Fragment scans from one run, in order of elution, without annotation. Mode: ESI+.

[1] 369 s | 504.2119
176.0701	100
93.0701	27
121.1031	17
149.0923	15
177.0729	10
504.2142	9
163.0507	6
167.1012	6
111.0776	5
323.1730	5
253.2784	5
228.1296	5

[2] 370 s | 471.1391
163.0390	100
129.0506	16
85.0289	16
71.0470	9
149.0971	8
164.0429	8
325.0916	7
181.0562	6
191.0608	5

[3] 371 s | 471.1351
163.0394	100
164.0410	17
85.0285	10
149.1117	7
177.0573	7
325.0992	6
71.0673	5
148.0384	5
318.1415	5
109.0275	5

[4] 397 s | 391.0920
376.0815	100
361.0626	48
377.0938	40
375.0735	27
173.1425	22
358.0633	22
160.0541	20
375.1360	17
359.0673	17
277.1023	15

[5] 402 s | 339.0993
177.0555	100
145.0280	20
178.0627	11
178.0896	10
117.0367	7
295.0792	7
111.0781	7
146.0393	7
200.8025	6
85.0302	6
149.1109	6

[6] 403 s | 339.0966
177.0572	100
145.0280	21
97.0279	15
178.0587	10
295.0765	9
179.0562	8
85.0290	8
149.0580	6
203.0863	6
69.0325	5
146.0304	5
133.1362	5
218.0654	5

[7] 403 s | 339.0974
177.0547	100
145.0294	25
178.0644	12
97.0292	11
85.0259	8
117.0354	7
69.0331	6
149.0559	5
190.1578	5
90.0413	5
279.0930	4
279.1449	4
281.0994	4
117.0728	4
179.1001	4

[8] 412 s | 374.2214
316.1906	100
317.1949	25
114.0857	10
271.1465	8
199.1491	8
190.9594	6
149.0339	6
211.1641	5

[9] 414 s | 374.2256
316.1901	100
317.1981	17
255.1282	10
201.2578	8
177.0564	6
197.0609	6
193.1540	6
211.1617	5

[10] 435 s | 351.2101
88.0390	100
263.2030	22
245.1884	18
203.1421	11
161.1267	10
135.0800	10
173.1320	9
171.1103	8
227.1789	8
105.0706	8
147.1158	8
121.0625	7
145.1022	6
189.1261	6
237.1223	6
123.1235	6
185.1249	5
149.0246	5

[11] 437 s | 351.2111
88.0390	100
263.2010	19
245.1891	18
147.1151	18
105.0720	13
189.1570	13
227.1892	11
161.1297	11
173.1224	11
217.1976	10
199.1441	9
203.1419	9
219.1754	9
304.2219	9
162.0701	8
242.1516	8
287.1939	8
246.1906	8

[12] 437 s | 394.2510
132.0659	100
133.0667	12
86.0707	9
151.1048	7
207.1221	7
123.0762	6
69.0293	5
231.1301	5
147.1179	5

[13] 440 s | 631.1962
303.0498	100
304.0489	15
613.1835	13
631.1876	6
303.1535	6
614.1659	4
304.1829	3
305.0630	3
614.2578	3
127.0573	3
432.1526	2
613.3028	2
149.0953	2
471.6834	2

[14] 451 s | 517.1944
151.0767	100
175.0755	46
325.1446	40
271.0586	16
85.0279	15
337.1393	15
199.0827	12
161.0597	11
177.0875	11
305.1241	11
207.0646	11
201.0829	9
293.1199	9
176.0789	9
326.1418	9
306.1337	9
127.0399	8
187.0721	8

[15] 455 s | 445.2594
113.0696	100
147.1143	87
201.1621	29
296.2164	26

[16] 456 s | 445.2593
113.0704	100
67.0552	31
175.1090	28
111.0755	27
147.1176	26
137.0683	26

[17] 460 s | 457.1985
191.1419	100
147.1172	11
149.1024	11
192.1557	9
121.0592	8
173.1520	7
105.0241	6
127.0366	6
173.1216	6
175.1383	5
165.1688	5

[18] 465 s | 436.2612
174.0758	100
156.0661	11
138.0538	9
123.0479	8
87.0464	7
175.0821	7
173.0879	5

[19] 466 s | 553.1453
391.1024	100
179.0700	24
392.1082	19
264.0530	6
227.1313	6
178.0553	6
255.0916	6
329.1680	5
391.2399	5
278.0812	5
283.1896	5
113.0664	4
376.0717	4
447.1872	4
168.1066	4

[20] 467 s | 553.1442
391.1039	100
392.1144	25
179.0730	10
311.1452	4
393.1362	4
376.0799	4
231.0559	3
289.2129	3
180.0742	3
391.2920	3
233.1852	3
376.2590	3

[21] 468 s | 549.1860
177.0548	100
339.1091	22
178.0572	19
391.1414	9
321.0966	8
376.0937	8
193.0814	6
93.0637	5
374.8997	5

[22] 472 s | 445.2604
113.0751	100
105.0683	64
147.1202	54
267.1664	51
109.1013	49
181.1340	47
201.1596	43
137.1279	42
169.0924	42
443.2579	42
145.0977	40

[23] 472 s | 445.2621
113.0700	100
147.1171	38
145.0506	24
135.1177	24
109.1035	22
199.1153	22
185.1318	17
97.0284	17
145.0986	17

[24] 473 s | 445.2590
113.0722	100
147.1144	50
301.2697	25
148.1227	21
219.1684	19
267.1666	19
400.2137	19
201.0156	18
202.7960	17
301.0172	16
249.1998	16
133.0481	15
105.0677	15

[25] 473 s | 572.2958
311.1472	100
149.0966	85
329.1539	47
167.1080	46
227.1235	26
81.0705	15
209.1226	14
312.1559	13
168.1109	11
293.1393	10
330.1535	10
150.0977	10
312.1966	9
275.1397	7
121.0996	6
206.1281	6
528.7293	6
275.2163	5

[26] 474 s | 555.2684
149.0954	100
311.1456	57
167.1070	54
329.1607	44
227.1273	34
150.0954	18
330.1640	17
312.1472	16
209.1196	14
168.1073	13
293.1482	12
81.0703	10
391.1058	10
127.0434	8
111.0455	8
85.0580	7
331.1727	6
145.0668	6

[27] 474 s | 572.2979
311.1485	100
149.0950	96
167.1069	85
329.1594	75
227.1294	28
312.1554	23
168.1080	19
81.0693	17
121.1012	15
293.1458	12
209.1191	11
330.1578	11
150.1015	8
289.1507	8
93.0746	7
191.1118	7
330.2175	6
255.3041	5

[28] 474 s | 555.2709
149.0954	100
311.1472	73
167.1084	66
329.1590	58
227.1298	27
209.1164	13
330.1674	12
81.0685	12
150.0983	10
168.1113	10
312.1527	9
293.1483	8
121.1008	8
392.1006	6
275.1277	6
131.0823	5
391.1059	5
191.1034	5

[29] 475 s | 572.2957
311.1475	100
149.0966	84
167.1061	78
329.1627	53
227.1265	24
330.1635	16
312.1519	16
293.1313	12
168.1105	11
150.1007	10
209.1158	9
127.0426	7
81.0693	6
121.0998	6
210.1163	5
139.1088	4
313.1558	4
93.0714	4

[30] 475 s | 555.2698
311.1482	100
149.0970	89
167.1064	89
329.1611	62
227.1263	25
312.1549	20
81.0696	19
293.1361	16
209.1171	15
150.1002	12
139.1101	11
391.0949	10
330.1584	9
191.1087	8
85.0639	7
168.1071	6
228.1435	6
121.1019	6

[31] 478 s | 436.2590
174.0758	100
138.0542	14
156.0641	14
128.0772	6
175.0839	5
263.2055	4
245.1788	3
335.1499	3
126.0966	3
336.3705	3
434.1944	3
420.2793	2
115.0685	2

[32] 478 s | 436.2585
174.0773	100
156.0658	12
138.0521	6
175.0780	6
174.1323	5
87.0446	3
390.2720	2

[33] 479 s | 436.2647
174.0790	100
156.0667	15
128.0716	8
138.0593	8
176.0821	6
175.0721	6
236.0899	6
153.1151	4

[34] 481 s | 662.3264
311.1470	100
329.1554	85
167.1077	64
149.0946	28
330.1565	23
299.1530	12
312.1489	10
461.1966	10
81.0685	9
97.0259	8
425.1948	8
168.1131	7
613.2540	7
293.1472	6
443.1711	6
121.1007	6
281.1403	6
318.8513	5

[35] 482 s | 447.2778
429.2773	100
430.2729	39
445.2617	19
113.0695	9
367.0491	6
431.3041	6
93.0737	6

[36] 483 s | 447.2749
429.2756	100
430.2805	28
445.2687	25
113.0716	18
431.2689	9
447.2771	8
114.0801	7
121.1007	5
201.1741	5
85.0607	5

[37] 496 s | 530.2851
167.1060	100
149.0974	69
329.1579	61
311.1534	50
293.1412	19
150.0988	15
121.0997	15
145.0504	11
341.1387	11
81.0678	10
312.1612	9
329.2330	8
335.1140	8
168.1121	8
203.0651	6
263.1949	6
371.2188	6
304.0990	5

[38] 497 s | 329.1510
149.0967	100
81.0698	26
137.0581	24
93.0716	20
121.1021	19
85.0300	17
150.0958	13
81.0309	12
79.0518	11
111.0452	11
167.1067	10
109.0264	10
97.0269	10
69.0334	9
93.0321	9
121.0612	8
105.0700	7
159.1150	7

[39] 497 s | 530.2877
149.0959	100
167.1073	76
329.1575	62
311.1488	56
312.1526	21
168.1181	16
293.1472	15
330.1657	15
121.1048	14
81.0694	12
77.0594	8
145.0508	8
314.2435	8
111.0419	8
331.2082	7
150.0983	7
95.0799	7
137.0238	6

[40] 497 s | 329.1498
149.0973	100
121.0996	32
93.0696	29
81.0688	26
137.0586	17
111.0423	15
167.1108	14
150.1001	12
97.0277	10
109.0243	9
79.0560	9
190.1357	8
137.0854	7
121.0603	7
125.0623	7
127.0394	6
85.0318	6
138.0615	6

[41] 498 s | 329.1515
149.0958	100
121.1010	36
93.0691	24
97.0278	21
79.0535	16
81.0738	15
85.0269	15
167.1121	13
127.0380	12
111.0416	12
137.0579	12
119.0839	10
125.0643	9
95.0843	9
109.0629	9
150.0958	9
135.0778	7
81.0321	7

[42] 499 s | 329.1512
149.0962	100
121.1012	26
81.0709	24
93.0704	22
85.0260	20
99.0428	14
175.1117	14
97.0274	14
150.0969	12
137.0584	11
79.0530	11
93.0441	10
312.2346	10
223.1168	10
295.1642	10
145.0991	9
313.2377	9
293.1188	9

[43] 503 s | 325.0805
237.0749	100
265.0678	82
310.0646	41
223.0582	38
307.0751	29
292.0585	23
163.0375	21
247.0777	19
235.0586	17
308.0837	16
279.0983	14
267.1189	13
311.0572	12
295.0442	12
239.0562	11
293.0646	10
266.0698	10
250.0729	10

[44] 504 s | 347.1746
135.0807	100
161.1324	87
175.1109	77
113.0237	67
119.0869	48
85.0290	32
107.0848	32
203.1449	24
161.0962	23
95.0856	20
133.0988	20
121.0671	19
159.1138	19
147.1149	15
145.1018	14
81.0687	14
105.0677	13
162.1354	13

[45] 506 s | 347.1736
135.0826	100
161.1307	91
119.0851	66
175.1104	64
113.0227	64
203.1432	45
175.1468	35
161.0982	34
177.1272	33
201.1250	31
105.0676	30
107.0890	27
133.1022	24
121.0998	24
121.0642	23
159.1135	23
109.0651	21
147.0772	19

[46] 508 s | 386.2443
137.0603	100
297.1834	63
315.1957	48
269.1932	31
205.1573	21
279.1768	20
159.1185	20
177.1278	19
81.0684	16
185.1323	15
163.0755	15
287.2126	13
213.1230	12
270.2045	12
157.1073	12
298.1999	12
201.1269	12
135.0817	12

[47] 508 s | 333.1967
135.0804	100
119.0845	99
137.0594	89
159.1175	59
109.0622	54
121.0997	51
177.1270	50
107.0866	49
93.0679	46
105.0689	46
81.0706	43
175.1129	41
201.1249	41
133.1006	37
121.0613	36
145.1024	34
157.1000	34
147.0783	34

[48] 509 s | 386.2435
137.0597	100
297.1860	57
315.1935	31
269.1901	30
298.1824	15
205.1554	15
287.2004	14
270.1860	14
279.1754	14
138.0609	13
161.1280	11
159.1155	10
187.1493	10
316.1918	9
251.1818	8
163.0787	8
177.1299	7
81.0701	7

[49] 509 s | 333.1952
137.0588	100
81.0695	74
135.0799	49
119.0847	38
109.0657	35
107.0860	35
177.1286	30
159.1171	29
269.1922	29
95.0858	27
133.1013	23
121.1028	22
145.1035	22
161.0994	19
201.1290	19
147.1166	18
105.0706	18
199.1478	18

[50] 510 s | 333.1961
137.0597	100
81.0700	46
159.1156	32
109.0651	26
119.0847	25
135.0811	24
107.0835	20
133.1016	18
147.1177	18
157.1011	17
145.0996	16
105.0692	16
269.1908	16
175.1091	15
177.1295	14
95.0863	14
173.1308	13
138.0630	12

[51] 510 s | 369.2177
137.0596	100
269.1875	34
297.1869	31
159.1162	18
187.1473	16
119.0838	15
81.0688	15
315.1888	12
279.1751	12
177.1288	12
109.0648	11
133.1019	11
205.1548	10
135.0791	10
138.0624	10
145.1011	10
161.1352	10
251.1803	10

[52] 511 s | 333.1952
137.0598	100
81.0692	41
159.1160	26
135.0795	24
269.1881	19
119.0841	17
107.0839	17
109.0638	16
95.0859	14
177.1247	12
279.1697	12
121.1014	12
93.0700	9
133.1009	9
173.1327	9
163.0757	9
138.0624	9
145.0994	9

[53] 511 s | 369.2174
137.0602	100
297.1846	31
269.1907	26
159.1176	18
119.0845	17
279.1769	16
81.0698	14
177.1268	14
315.1965	13
187.1471	13
147.1196	11
251.1791	11
138.0617	11
163.0756	10
161.1295	9
135.0818	8
185.1319	8
255.1703	8

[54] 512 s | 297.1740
251.1783	100
269.1920	62
270.1974	30
195.1137	30
252.1901	26
81.0719	25
237.1260	24
157.1012	23
209.1324	22
119.0826	20
197.1298	19
143.0860	18
198.1381	17
261.1608	17
227.1413	16
159.1197	16
183.1119	16
135.0816	16

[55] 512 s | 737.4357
333.2062	100
315.1926	45
334.2088	21
369.2283	15
297.1883	10
351.2146	8
316.2006	8
335.2163	6
137.0602	5
287.1980	5
386.2530	4
370.2457	3
285.1787	3
317.1946	2
280.1826	2

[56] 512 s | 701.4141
333.2053	100
315.1951	73
297.1849	30
316.1970	19
334.2091	17
137.0621	9
298.1848	8
369.2259	8
317.2045	4
279.1716	4
287.2053	4
269.1952	4
335.2107	3
370.2297	3
159.1138	3
188.1588	2
351.2295	2

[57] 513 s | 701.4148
333.2077	100
315.1954	73
297.1836	34
334.2140	21
316.1999	14
369.2272	11
137.0594	8
287.1936	6
298.1884	5
279.1709	5
187.1459	4
351.2066	4
351.2437	3
269.1871	3
335.2076	3
352.1991	3
187.0894	2
159.1100	2

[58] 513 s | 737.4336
333.2046	100
315.1948	52
334.2072	24
369.2298	17
297.1865	15
316.1964	12
351.2152	7
298.1921	5
386.2569	5
335.2173	5
297.2396	4
317.2105	4
370.2375	4
279.1714	3
203.1996	3
269.1957	3
388.2578	3
319.1692	3

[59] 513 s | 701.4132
333.2061	100
315.1948	78
297.1851	30
334.2074	24
137.0590	17
316.1956	16
298.1812	10
369.2279	9
287.1924	8
351.2168	6
189.0888	5
335.2066	5
279.1785	5
159.1186	4
370.2259	4
269.1866	4
352.2283	4
317.2128	3

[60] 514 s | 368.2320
137.0603	100
297.1855	48
269.1918	33
279.1739	28
159.1164	24
187.1456	23
177.1270	19
157.1005	18
251.1771	17
185.1337	16
315.1956	15
161.1286	15
81.0693	14
298.1853	14
175.1134	14
227.1406	13
95.0849	12
145.1018	12

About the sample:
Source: Eremophila clarkei
MS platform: micrOTOF-Q II
Preparation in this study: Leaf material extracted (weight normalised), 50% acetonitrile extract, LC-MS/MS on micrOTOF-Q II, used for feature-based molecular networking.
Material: leaf extract
Setting: eremean
Phylogenetic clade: h12
Project: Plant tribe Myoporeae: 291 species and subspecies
